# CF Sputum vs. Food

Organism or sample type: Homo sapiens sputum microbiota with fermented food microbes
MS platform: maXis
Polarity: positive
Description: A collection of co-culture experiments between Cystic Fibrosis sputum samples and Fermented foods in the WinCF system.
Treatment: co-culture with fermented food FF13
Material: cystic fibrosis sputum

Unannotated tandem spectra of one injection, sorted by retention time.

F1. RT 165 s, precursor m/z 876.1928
152.0575 : 100%
207.0758 : 38%
305.0499 : 37%
232.0825 : 25%
161.0632 : 18%
153.0615 : 16%
225.0893 : 13%
484.0624 : 13%
136.0630 : 13%
846.5231 : 12%
204.0862 : 11%
483.0690 : 11%
194.1212 : 10%
725.1449 : 10%
876.1940 : 10%
156.0842 : 10%
577.7975 : 9%
273.0176 : 9%

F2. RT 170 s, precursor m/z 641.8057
556.7524 : 100%
471.7147 : 78%
557.7537 : 61%
557.2543 : 55%
472.2206 : 29%
86.0616 : 28%
143.0775 : 23%
171.0757 : 20%
541.1987 : 18%
454.2250 : 15%
341.1772 : 14%
449.0459 : 14%
194.9142 : 14%
364.1321 : 14%
81.0315 : 14%
480.2567 : 14%
610.4122 : 14%
216.1554 : 13%

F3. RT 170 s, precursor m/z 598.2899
513.2398 : 100%
513.7382 : 42%
86.0598 : 34%
428.7010 : 28%
428.1995 : 28%
84.0857 : 22%
596.1703 : 20%
417.2133 : 20%
155.0751 : 18%
127.0471 : 16%
385.0788 : 16%
443.1848 : 16%
503.6577 : 16%
549.2004 : 16%
143.1149 : 15%
317.0246 : 15%
514.2490 : 15%
351.2266 : 15%

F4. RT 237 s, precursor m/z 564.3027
120.0801 : 100%
320.1212 : 34%
233.1648 : 23%
405.2115 : 21%
240.1293 : 20%
263.1026 : 20%
258.1458 : 19%
86.0676 : 19%
217.0984 : 16%
406.2111 : 16%
127.0905 : 16%
333.0170 : 15%
263.0434 : 14%
286.1383 : 14%
164.1120 : 14%
175.0710 : 14%
387.1997 : 14%
389.0714 : 14%

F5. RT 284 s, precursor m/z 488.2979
488.2980 : 100%
470.2855 : 27%
164.0892 : 25%
413.2700 : 17%
138.0958 : 16%
227.2088 : 14%
231.0120 : 13%
242.1217 : 13%
120.0839 : 13%
311.0434 : 12%
234.9045 : 12%
101.1052 : 12%
234.1587 : 12%
306.9552 : 12%
180.1255 : 11%
208.1244 : 11%
426.8958 : 11%
337.0378 : 11%

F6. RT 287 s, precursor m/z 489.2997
489.2950 : 100%
223.1458 : 31%
470.2933 : 28%
171.1088 : 28%
129.1062 : 25%
84.0819 : 24%
298.1518 : 23%
298.9658 : 23%
422.1971 : 23%
409.1477 : 23%
471.2914 : 23%
304.1505 : 22%
353.2406 : 22%
419.1719 : 22%
249.2342 : 21%
268.2203 : 21%
359.1041 : 21%
132.1025 : 21%

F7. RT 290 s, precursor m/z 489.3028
489.2982 : 100%
470.2799 : 54%
307.1289 : 30%
204.1003 : 29%
233.1465 : 28%
342.0113 : 28%
279.0911 : 27%
447.7363 : 27%
286.1454 : 26%
291.1158 : 24%
303.1531 : 24%
355.2420 : 24%
468.1835 : 24%
146.0272 : 23%
127.0837 : 23%
249.1591 : 22%
471.2638 : 22%
359.0402 : 21%

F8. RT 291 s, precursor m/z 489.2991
489.2999 : 100%
232.9492 : 56%
470.2885 : 35%
98.0257 : 32%
411.2573 : 32%
434.2410 : 29%
258.1241 : 29%
136.9324 : 25%
121.0987 : 25%
217.1117 : 25%
241.1541 : 25%
300.1941 : 25%
413.2636 : 25%
149.0209 : 24%
477.6588 : 24%
158.8904 : 23%
295.2209 : 23%
444.9933 : 23%

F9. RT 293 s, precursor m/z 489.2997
489.3019 : 100%
413.2659 : 64%
470.2850 : 61%
120.0792 : 34%
135.0062 : 33%
182.0833 : 32%
155.1491 : 32%
350.9429 : 30%
267.1047 : 29%
452.2817 : 28%
471.2859 : 27%
107.0853 : 27%
393.2304 : 27%
141.0994 : 26%
225.1128 : 26%
355.2159 : 26%
399.0978 : 26%
414.2824 : 26%

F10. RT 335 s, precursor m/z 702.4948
288.2903 : 100%
289.2940 : 16%
222.0104 : 11%
243.7577 : 9%
81.0674 : 9%
121.0661 : 9%
184.0781 : 8%
301.1426 : 8%
118.0709 : 8%
147.0863 : 8%
189.8962 : 8%
285.1447 : 8%
323.1094 : 8%
261.2639 : 7%
199.1835 : 7%
290.2933 : 7%
339.2852 : 7%
287.8701 : 7%

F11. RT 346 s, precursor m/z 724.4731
437.1946 : 100%
438.1946 : 20%
135.0019 : 11%
100.0546 : 10%
308.2941 : 10%
373.2199 : 10%
107.0876 : 9%
338.2798 : 9%
491.1652 : 9%
477.0344 : 9%
145.0562 : 8%
412.2788 : 8%
368.7785 : 8%
335.1685 : 8%
398.9757 : 8%
449.1347 : 8%
421.1286 : 8%
435.2332 : 8%

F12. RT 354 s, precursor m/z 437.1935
437.1913 : 100%
327.2421 : 14%
322.9805 : 14%
125.1017 : 13%
156.0754 : 13%
303.1291 : 13%
240.1985 : 12%
312.8267 : 12%
335.2518 : 12%
264.9297 : 12%
339.1246 : 11%
401.2497 : 11%
242.1804 : 11%
363.1199 : 11%
394.2092 : 11%
157.0667 : 11%
110.0681 : 10%
165.0939 : 10%
